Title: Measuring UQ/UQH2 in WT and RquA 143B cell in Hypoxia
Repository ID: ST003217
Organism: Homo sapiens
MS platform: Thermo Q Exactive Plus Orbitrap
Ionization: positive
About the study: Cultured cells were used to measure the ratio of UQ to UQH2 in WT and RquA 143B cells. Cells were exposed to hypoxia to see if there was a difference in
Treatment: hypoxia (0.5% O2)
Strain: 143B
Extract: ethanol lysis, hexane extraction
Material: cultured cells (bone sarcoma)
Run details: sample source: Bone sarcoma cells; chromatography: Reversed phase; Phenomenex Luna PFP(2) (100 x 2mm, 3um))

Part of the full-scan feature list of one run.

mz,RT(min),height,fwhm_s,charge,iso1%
759.222,5.76,9.4e5,5,-,-
762.219,5.76,2.0e5,5,-,-
758.222,5.76,1.3e6,5,-,-
760.221,5.76,8.0e5,5,1,50
628.635,5.77,2.1e5,160,-,-
722.503,5.92,1.8e5,60,-,-
834.239,6.58,5.1e5,7,1,56
832.240,6.59,7.4e5,7,1,82
881.756,7.03,2.4e5,6,1,60
855.740,7.10,1.9e5,7,1,64
907.260,7.63,3.1e5,11,1,90
906.259,7.64,3.4e5,12,-,-
790.537,8.00,2.0e5,53,-,-
790.514,8.09,1.9e5,1,-,-
790.538,8.11,2.0e5,25,-,-
790.539,8.55,2.1e5,4,-,-
615.636,8.87,2.1e5,53,-,-
748.637,9.14,2.4e5,1,-,-
748.614,9.15,2.4e5,1,-,-
790.516,9.62,2.8e5,65,-,-
892.688,9.71,1.8e5,1,-,-
836.624,9.71,8.5e5,3,1,42
825.662,9.71,3.7e5,2,-,-
826.679,9.71,3.0e5,1,-,-
866.681,9.71,2.7e5,3,-,-
860.623,9.71,2.7e5,1,1,60
894.696,9.71,2.0e5,2,1,55
788.617,9.71,1.7e7,5,1,49
748.514,9.71,1.2e7,3,1,49
760.586,9.71,1.1e7,6,1,45
774.639,9.71,8.9e6,5,1,48
766.538,9.71,8.6e6,5,1,47
786.601,9.71,8.4e6,6,1,48
740.524,9.71,8.0e6,3,1,47
790.523,9.71,7.6e6,1,1,53
796.613,9.71,5.0e6,4,1,47
814.633,9.71,4.7e6,5,-,-
758.571,9.71,4.6e6,7,1,49
744.591,9.71,4.2e6,5,1,47
764.518,9.71,4.0e6,2,1,47
